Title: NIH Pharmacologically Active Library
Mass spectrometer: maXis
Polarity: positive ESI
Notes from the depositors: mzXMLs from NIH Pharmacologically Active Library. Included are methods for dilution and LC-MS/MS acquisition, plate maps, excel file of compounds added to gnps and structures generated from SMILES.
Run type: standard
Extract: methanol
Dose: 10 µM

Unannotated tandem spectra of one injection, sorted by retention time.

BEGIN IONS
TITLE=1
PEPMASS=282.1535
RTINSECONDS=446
106.0709 22
116.0649 21
120.0561 43
123.1208 23
135.0787 33
147.0765 20
158.0964 20
163.1107 20
170.1017 26
174.1246 20
180.0784 49
183.0708 29
184.1131 20
224.1498 20
226.0963 100
226.1358 20
227.0985 46
266.1305 45
END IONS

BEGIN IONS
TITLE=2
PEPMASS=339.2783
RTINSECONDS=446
93.0681 55
105.0741 48
106.0671 47
121.1071 58
128.1356 47
162.1208 40
166.9743 47
185.1169 45
186.1278 81
212.1480 100
217.1402 51
218.1708 52
259.1995 45
296.2183 55
323.1291 48
331.0953 48
337.1537 42
339.2776 84
END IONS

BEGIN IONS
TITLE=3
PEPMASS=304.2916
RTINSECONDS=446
91.0542 29
161.0784 20
162.9023 20
174.0957 21
211.1259 23
212.2366 24
220.8514 23
222.9476 24
231.1589 42
231.1831 22
236.9780 19
243.0866 20
243.1145 22
246.1863 100
247.1877 54
270.0356 22
302.2484 41
302.2885 31
END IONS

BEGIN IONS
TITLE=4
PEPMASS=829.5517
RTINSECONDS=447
129.9898 30
133.0875 31
170.1501 22
235.1310 24
339.3529 27
467.2802 24
479.2523 23
646.9940 29
661.3854 25
677.2605 23
688.4478 26
701.4304 23
717.4504 48
750.1913 24
754.5070 34
755.4988 83
756.5098 100
829.5473 23
END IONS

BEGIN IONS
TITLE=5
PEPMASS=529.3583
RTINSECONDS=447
85.1028 43
119.0842 41
135.0232 41
143.0098 44
173.0966 52
174.0695 52
174.1325 46
182.2085 44
202.8789 55
203.1484 44
207.2168 46
217.0844 55
421.2273 55
421.3839 43
446.1540 42
492.3073 43
526.4436 42
529.3651 100
END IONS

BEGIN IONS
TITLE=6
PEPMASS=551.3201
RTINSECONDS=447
107.0831 62
115.9620 74
149.1375 77
223.0694 68
258.1623 72
268.2007 59
309.2212 59
313.1833 61
322.1683 64
343.1584 68
400.2545 61
408.2259 80
506.5406 61
509.3630 67
511.3406 61
520.4908 65
548.3209 71
551.3257 100
END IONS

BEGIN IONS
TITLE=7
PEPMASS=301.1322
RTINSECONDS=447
115.9684 49
132.9635 43
134.0813 41
171.1095 40
174.1194 41
183.1132 47
184.1111 42
185.1177 40
198.1273 51
212.1393 68
212.2331 51
230.1538 83
246.1828 100
247.1951 82
254.0946 45
270.0334 51
299.2104 65
301.1303 44
END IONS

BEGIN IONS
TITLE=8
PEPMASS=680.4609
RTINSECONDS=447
91.0553 21
251.0453 21
268.1159 19
327.0815 22
383.1410 61
429.2774 25
439.1996 70
495.2630 69
496.2609 26
511.2462 27
519.2428 22
551.3289 100
552.3264 55
607.3942 80
608.3903 23
666.4318 21
678.4509 20
680.4682 49
END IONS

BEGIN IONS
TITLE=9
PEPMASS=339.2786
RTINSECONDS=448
107.0460 98
109.1006 100
111.0783 78
122.0695 84
127.0496 84
128.1468 84
131.0493 76
175.1183 78
194.0940 80
196.1068 92
215.1589 86
224.1407 88
229.0272 78
234.1125 84
239.1428 94
254.1864 98
281.1335 88
339.2822 90
END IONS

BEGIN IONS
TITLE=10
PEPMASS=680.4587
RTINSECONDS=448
254.7294 13
327.0818 14
342.1928 13
383.1399 26
439.2005 33
455.2298 14
485.7312 12
495.2653 100
496.2708 66
497.2896 14
537.3815 18
551.3259 53
551.3915 12
552.3237 19
607.3854 27
608.3830 15
609.3961 14
664.4607 13
END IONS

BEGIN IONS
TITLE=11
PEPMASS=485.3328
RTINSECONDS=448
88.1015 68
107.0868 100
115.0528 57
119.0841 65
135.1133 60
145.0987 60
201.0430 65
205.0277 71
244.2173 69
246.1933 65
261.1770 74
295.2563 75
325.2181 65
389.4650 59
409.3604 57
482.3550 60
483.2253 65
483.3653 98
END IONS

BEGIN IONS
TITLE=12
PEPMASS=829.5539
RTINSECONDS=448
121.8387 43
133.0874 40
144.0838 37
176.1289 41
276.9708 36
315.1006 38
315.9208 36
319.1554 39
374.1657 36
470.7843 37
715.4406 46
717.4210 39
717.4534 77
718.4377 38
755.5062 98
755.5756 38
756.5040 100
771.5139 41
END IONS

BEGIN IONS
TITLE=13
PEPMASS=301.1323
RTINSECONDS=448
91.0552 71
104.0544 71
131.0789 69
140.0461 75
157.0918 100
169.0872 69
174.0863 78
177.1606 78
184.1093 76
186.0869 73
190.1215 100
213.8704 85
230.1551 86
231.1617 83
244.1690 71
246.1855 81
270.0322 75
287.0074 92
END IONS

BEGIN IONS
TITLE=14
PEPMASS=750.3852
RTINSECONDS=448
247.2093 12
367.1228 12
391.1913 13
407.9803 12
411.3885 12
443.3036 12
491.1726 11
693.3510 28
694.3542 23
695.3484 13
709.3752 100
710.3846 50
710.4713 17
711.2036 14
711.3783 57
712.3796 16
746.4774 14
748.0046 12
END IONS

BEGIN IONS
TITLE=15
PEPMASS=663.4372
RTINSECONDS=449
147.1171 7
251.0464 9
327.0774 14
383.1397 60
384.1453 8
439.2028 100
440.2076 11
495.2636 80
496.2696 31
497.2761 8
551.3255 50
552.3311 16
553.3400 8
607.3893 23
608.3948 17
609.3984 8
661.4492 15
663.4367 11
END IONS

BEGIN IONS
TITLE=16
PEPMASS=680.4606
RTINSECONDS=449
117.0920 12
309.1684 12
383.1384 70
439.2027 64
440.2103 13
454.3087 14
495.2614 100
496.2701 27
497.3498 12
502.5300 12
551.3250 72
552.3404 21
554.3258 15
607.3861 53
608.3864 19
663.4440 25
677.5200 13
678.4410 12
END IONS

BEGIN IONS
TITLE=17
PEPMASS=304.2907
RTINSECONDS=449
91.0535 43
149.0061 41
172.0950 48
184.8969 43
196.2434 45
204.1338 36
212.2321 100
230.1551 36
231.0921 40
231.1648 55
244.1520 41
247.1405 47
259.1320 38
259.1833 34
275.1255 44
287.2199 34
302.2482 60
302.2784 53
END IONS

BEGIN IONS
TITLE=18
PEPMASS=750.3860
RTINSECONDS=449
173.1174 14
235.1247 14
275.1289 14
505.1990 13
648.4625 16
653.3051 15
653.3152 14
685.4500 19
686.4355 16
693.3450 51
696.3295 17
698.1480 13
709.3786 100
710.3837 97
710.4554 18
711.3788 90
712.3701 32
713.3599 17
END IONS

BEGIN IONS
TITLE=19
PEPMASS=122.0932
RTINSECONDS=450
92.0474 33
105.0659 36
106.0645 100
107.0705 50
108.0739 25
122.0959 68
END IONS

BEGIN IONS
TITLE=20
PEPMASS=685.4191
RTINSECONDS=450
114.0920 34
177.0918 42
328.1971 36
361.2244 37
384.1400 35
440.2024 71
441.1818 43
465.7454 36
497.2693 49
498.2750 38
519.2593 50
539.4042 36
560.6940 41
622.5585 35
629.3743 39
646.2853 43
671.9151 35
683.4246 100
END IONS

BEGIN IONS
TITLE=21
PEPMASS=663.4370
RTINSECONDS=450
251.0408 16
307.1071 12
327.0767 26
328.0778 19
383.1400 32
384.1364 20
439.2032 78
440.2058 29
441.2122 9
495.2656 100
496.2708 52
497.2764 10
551.3245 52
552.3311 26
553.3255 9
607.3872 33
661.4304 8
661.4672 10
END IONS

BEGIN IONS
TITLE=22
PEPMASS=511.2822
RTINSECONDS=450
102.0662 47
123.1252 42
128.0635 36
129.0022 33
155.0975 34
159.1122 38
160.0670 36
227.1876 34
229.1606 75
248.7673 40
275.1172 100
288.1518 39
289.7928 35
292.2307 41
298.7724 47
339.0999 37
481.2779 36
509.3981 36
END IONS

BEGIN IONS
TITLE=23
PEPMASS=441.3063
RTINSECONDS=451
81.0073 37
121.1105 42
135.0833 41
136.1194 35
150.9612 41
158.0963 37
160.1249 40
185.8970 36
188.1398 43
220.9845 37
311.2615 36
350.2964 35
352.6749 40
353.1707 75
353.6828 100
354.1656 53
381.1708 39
439.3442 42
END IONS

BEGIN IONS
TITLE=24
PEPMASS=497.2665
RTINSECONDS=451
95.0835 58
178.0918 53
240.1351 46
252.0365 47
256.1355 44
260.2484 46
280.1401 50
311.0999 44
353.0173 63
380.2155 56
386.1689 77
397.2814 46
399.2001 47
441.2137 100
479.3830 52
483.4225 46
495.3458 50
495.3812 57
END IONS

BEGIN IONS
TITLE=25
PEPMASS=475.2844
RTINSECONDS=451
91.0551 4
105.0476 6
113.8519 4
137.1314 4
147.1174 5
153.0700 12
203.1852 4
223.9711 4
251.0467 100
252.0506 23
255.1967 5
307.1102 47
308.1110 14
309.9846 4
363.1693 17
364.1712 11
472.3795 4
473.3468 6
END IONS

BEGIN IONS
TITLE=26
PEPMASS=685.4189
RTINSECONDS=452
117.0878 44
195.0463 44
308.1195 45
349.6818 47
384.1436 60
440.2040 45
441.1983 53
496.2636 61
496.5424 45
497.2730 70
519.2468 62
553.3391 78
576.5374 63
586.4037 46
602.3584 45
623.4077 46
683.3028 53
683.4394 100
END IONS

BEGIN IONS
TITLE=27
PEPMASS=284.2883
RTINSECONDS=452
71.0222 56
88.0492 70
102.0942 100
144.1316 94
148.1401 80
158.1538 61
171.1068 65
184.1137 55
186.1874 60
187.1392 63
196.8126 76
197.1059 82
214.2270 62
217.1899 59
219.1066 65
223.1169 63
224.1408 82
282.2221 65
END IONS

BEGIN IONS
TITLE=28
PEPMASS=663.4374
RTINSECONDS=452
147.1165 9
251.0457 15
327.0758 18
328.0775 15
383.1405 62
384.1438 18
439.2024 66
440.2037 28
495.2641 100
496.2654 34
519.2538 9
551.3263 55
552.3265 28
553.3313 10
598.6273 6
607.3895 24
608.3864 6
661.4855 11
END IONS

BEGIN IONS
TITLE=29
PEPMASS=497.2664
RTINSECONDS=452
128.8689 12
165.0892 10
193.2022 9
213.0737 10
274.8220 10
285.2601 10
300.9575 10
306.0550 11
377.3101 10
385.1393 10
441.2187 51
444.2261 11
454.3088 11
474.2370 13
492.4483 11
495.2456 17
495.3640 12
497.2721 100
END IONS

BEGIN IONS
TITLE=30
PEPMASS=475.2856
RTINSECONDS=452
147.1154 4
153.0691 6
177.0193 4
194.1578 4
215.0197 4
231.0817 6
251.0471 100
252.0482 15
298.7413 4
305.0944 4
307.1091 64
308.1111 13
337.1365 4
343.2393 4
363.1694 32
364.1739 10
472.3460 5
473.3755 7
END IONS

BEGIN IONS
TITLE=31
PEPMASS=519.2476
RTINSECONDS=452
108.9385 30
133.0924 31
145.9606 28
157.0868 34
189.1622 28
205.1988 59
215.1152 28
229.1990 31
231.0226 28
251.1351 27
307.1136 40
361.0275 33
363.1763 28
447.1633 28
471.6572 31
479.2669 76
480.2587 100
488.2217 27
END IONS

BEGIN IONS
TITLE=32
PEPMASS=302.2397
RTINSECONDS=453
91.0540 47
107.0913 25
157.0544 25
168.0820 23
169.0950 25
171.0964 23
186.8887 24
195.1186 24
230.1569 55
270.0421 25
270.9030 23
271.1946 23
272.2009 48
273.2028 23
282.2293 31
286.2174 100
287.2228 34
288.2159 23
END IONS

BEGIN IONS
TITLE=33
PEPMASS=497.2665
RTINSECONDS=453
56.9092 25
109.0986 31
116.0670 27
119.0450 28
135.0810 32
145.8620 27
147.1195 26
191.1026 25
235.0576 29
281.2204 25
285.1694 31
365.8312 28
385.1501 53
402.1280 25
441.2119 100
442.2180 40
444.1800 36
495.2628 49
END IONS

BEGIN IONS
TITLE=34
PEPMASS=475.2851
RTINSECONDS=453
175.0133 5
251.0460 100
252.0487 12
307.1083 47
308.1121 9
345.1541 6
363.1701 22
364.1740 13
401.2209 9
402.2202 3
END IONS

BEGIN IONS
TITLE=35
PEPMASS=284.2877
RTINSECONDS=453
81.0879 36
97.9127 41
102.0904 43
114.0941 39
114.1302 34
123.1119 40
158.0963 44
160.1198 39
182.9157 38
185.1149 100
196.1180 36
197.1152 46
210.1263 34
212.1385 42
241.2003 44
267.1454 36
270.1010 39
281.1036 35
END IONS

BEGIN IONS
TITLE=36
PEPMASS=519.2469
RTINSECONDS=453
95.0893 11
143.8784 9
147.1147 16
173.1279 11
251.0416 12
281.0702 11
346.1598 15
347.1740 11
353.3463 9
389.1038 11
402.2427 13
420.1262 10
467.0261 12
479.2667 100
480.2733 62
482.0623 10
489.2029 10
517.3469 14
END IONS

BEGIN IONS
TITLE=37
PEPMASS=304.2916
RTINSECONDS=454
157.8386 7
173.1960 7
174.0946 7
198.1356 7
210.8598 7
212.2388 11
213.2468 9
216.9494 7
231.1508 7
242.1533 7
245.1790 11
257.1750 7
272.1942 36
284.7595 7
286.2151 86
287.2201 36
288.2252 8
302.2474 100
END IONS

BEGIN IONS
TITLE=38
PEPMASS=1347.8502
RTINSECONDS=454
685.4337 100
686.4396 49
687.4407 14
END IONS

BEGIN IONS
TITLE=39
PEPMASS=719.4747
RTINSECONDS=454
251.0526 23
291.0239 24
383.1423 23
419.2169 23
439.2002 87
440.1921 32
495.2635 100
496.2749 56
519.2547 67
519.4829 27
551.3281 66
552.3245 40
569.4277 24
607.3881 86
608.4089 32
658.1489 26
663.4440 33
685.4220 23
END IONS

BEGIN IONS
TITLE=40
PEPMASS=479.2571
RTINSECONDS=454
175.0127 13
184.8903 25
251.0484 100
252.0493 67
254.0498 14
272.1687 16
278.2805 14
307.1113 15
307.8921 13
308.1155 27
309.1119 38
310.1103 21
363.1637 16
364.1780 32
365.1729 18
425.8033 17
426.3333 15
455.2124 13
END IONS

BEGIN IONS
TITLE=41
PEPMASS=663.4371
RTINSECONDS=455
147.1155 5
251.0488 4
327.0776 24
363.1664 4
383.1402 47
384.1451 8
439.2018 47
440.2044 22
441.1981 4
495.2644 100
496.2646 31
497.2659 6
551.3260 47
552.3328 15
553.3265 7
607.3896 21
608.3942 9
661.4793 7
END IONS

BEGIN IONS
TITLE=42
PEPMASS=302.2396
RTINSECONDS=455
91.0549 10
96.0173 6
154.8384 5
202.1259 8
230.1521 10
232.1622 6
245.1803 10
246.1877 9
257.1747 9
270.1761 12
271.1763 7
271.2005 6
272.2012 30
273.2043 5
277.1628 7
286.2166 100
287.2212 62
288.2210 12
END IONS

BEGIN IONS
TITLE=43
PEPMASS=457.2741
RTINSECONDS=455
56.0744 20
104.8721 13
105.0679 15
129.9737 14
187.1444 14
197.0526 17
235.0879 13
245.0608 14
289.0945 52
290.1003 36
291.1017 14
345.1619 100
346.1719 16
375.6838 13
401.2201 74
402.2260 14
439.3436 14
455.3321 37
END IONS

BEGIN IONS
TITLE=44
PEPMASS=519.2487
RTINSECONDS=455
51.9873 12
55.8987 13
93.0718 11
175.1449 11
197.1281 12
202.0771 12
210.1896 13
217.0567 11
251.0497 25
287.3479 11
301.8729 12
326.9502 11
479.2674 100
480.2673 31
481.2769 14
486.8369 11
515.7782 13
517.3550 13
END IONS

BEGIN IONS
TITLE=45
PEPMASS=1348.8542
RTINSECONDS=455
685.4331 100
686.4348 46
687.4337 12
688.4376 4
END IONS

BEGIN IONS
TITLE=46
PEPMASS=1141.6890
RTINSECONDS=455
439.2154 15
458.3007 16
470.7321 16
479.2635 100
480.2694 47
481.2742 33
482.2926 21
495.2674 20
496.2703 21
551.3243 35
607.3907 21
608.3906 31
663.4420 34
664.4651 16
665.4550 17
685.4371 83
686.4395 65
687.4332 15
END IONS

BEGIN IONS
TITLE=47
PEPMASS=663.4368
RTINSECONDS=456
147.1172 7
251.0472 7
307.1077 12
327.0787 23
328.0790 5
383.1408 50
384.1436 18
439.2008 56
440.2059 23
495.2631 100
496.2647 30
497.2693 9
551.3290 58
552.3317 20
553.3284 4
607.3848 13
608.3952 9
661.4822 4
END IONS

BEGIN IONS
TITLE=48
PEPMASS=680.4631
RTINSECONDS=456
251.0568 9
327.0769 15
383.1397 32
384.1410 15
439.2044 52
440.2043 17
441.2064 9
495.2647 100
496.2695 38
551.3254 60
552.3277 18
553.3452 7
567.3196 7
607.3914 45
608.3961 26
609.3912 8
663.4467 10
664.4488 7
END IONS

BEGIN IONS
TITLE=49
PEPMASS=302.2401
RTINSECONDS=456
69.9360 31
78.8823 24
80.0872 22
91.0616 32
131.0903 24
163.1538 24
174.0877 28
189.1512 37
195.0851 26
212.2390 40
230.1504 26
231.1601 23
255.1551 28
272.1939 48
277.1551 25
286.2153 100
287.2196 33
288.2327 25
END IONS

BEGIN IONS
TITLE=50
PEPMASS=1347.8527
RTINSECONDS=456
685.4336 100
686.4351 38
687.4401 11
END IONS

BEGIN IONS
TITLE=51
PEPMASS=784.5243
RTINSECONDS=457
101.0912 5
107.0725 9
122.0964 100
123.0953 17
124.0841 11
125.0933 7
383.1338 6
419.2343 5
439.2008 7
440.2067 5
495.2640 16
551.3231 8
607.3878 5
608.3704 5
685.4428 10
703.8867 5
780.9852 5
781.5161 5
END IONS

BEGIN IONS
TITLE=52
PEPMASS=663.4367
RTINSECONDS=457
147.1177 4
251.0476 10
327.0763 28
328.0841 5
383.1410 56
384.1416 15
385.1458 5
439.2024 64
440.2073 22
441.2159 4
495.2646 100
496.2695 35
497.2695 6
551.3278 54
552.3289 21
607.3882 17
608.3921 11
609.4106 4
END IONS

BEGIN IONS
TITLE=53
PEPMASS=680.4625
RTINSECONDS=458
251.0478 7
275.1622 4
327.0783 17
383.1411 34
384.1408 12
439.2049 57
440.2020 20
441.2096 5
495.2652 100
496.2657 25
497.2682 10
551.3257 52
552.3300 37
607.3895 48
608.3915 25
663.4521 13
664.4603 7
665.4631 6
END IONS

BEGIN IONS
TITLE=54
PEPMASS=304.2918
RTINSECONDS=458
91.0555 91
119.0886 78
150.0943 61
157.0720 78
174.1851 100
177.1264 91
184.8889 59
196.1150 83
208.9682 76
212.2309 87
213.2395 70
248.1682 96
271.0277 70
284.1655 83
286.1486 63
286.2226 57
287.2067 57
302.2505 63
END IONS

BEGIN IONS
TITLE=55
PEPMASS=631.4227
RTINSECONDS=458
142.9870 64
159.0815 75
173.0678 61
208.0313 69
209.0459 82
227.0497 67
247.2440 71
256.9805 75
283.0795 62
286.0038 62
340.0537 83
371.1078 62
459.7813 81
519.2566 83
563.3792 100
581.0809 62
602.3248 71
629.3578 62
END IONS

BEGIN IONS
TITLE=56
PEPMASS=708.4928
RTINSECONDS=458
177.9804 23
327.0854 20
383.1377 67
439.2040 86
440.1960 20
494.2702 20
495.2667 100
496.2679 32
519.2581 26
551.3262 57
552.3319 25
607.3915 33
608.3969 75
609.3966 22
663.4468 38
664.4487 50
705.4660 22
706.4940 22
END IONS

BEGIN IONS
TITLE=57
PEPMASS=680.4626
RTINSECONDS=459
307.1073 9
327.0761 12
383.1398 26
384.1449 10
439.2022 65
440.2052 19
441.2054 6
495.2629 100
496.2680 32
497.2726 7
551.3279 69
552.3306 36
607.3889 43
608.3939 22
609.3996 8
663.4554 15
664.4555 8
680.4711 6
END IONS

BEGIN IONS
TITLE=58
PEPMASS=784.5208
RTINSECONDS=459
62.9996 5
107.0723 8
108.0658 5
112.9787 5
117.0879 4
122.0960 100
123.0948 23
124.0859 19
129.9944 4
150.1334 4
439.2015 4
495.2677 14
496.2629 5
551.3293 10
552.3299 4
607.3866 15
685.4366 6
686.4425 6
END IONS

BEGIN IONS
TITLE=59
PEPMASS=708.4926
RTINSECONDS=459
129.9831 23
158.9510 22
427.7326 21
439.1998 76
495.2676 64
496.2646 68
497.2684 31
551.3279 100
552.3323 46
607.3804 58
608.3995 41
609.3943 28
619.4291 21
634.8757 21
663.4495 38
678.1158 23
705.4959 26
706.5192 28
END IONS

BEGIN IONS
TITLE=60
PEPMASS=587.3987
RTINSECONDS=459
130.1579 65
137.1268 60
144.0935 49
188.8012 49
195.1049 51
251.1369 52
321.1823 57
365.0212 49
393.2534 57
516.3987 53
519.2552 100
519.9690 49
520.2596 82
520.9453 66
543.4802 52
582.2475 48
584.8727 52
585.5083 75
END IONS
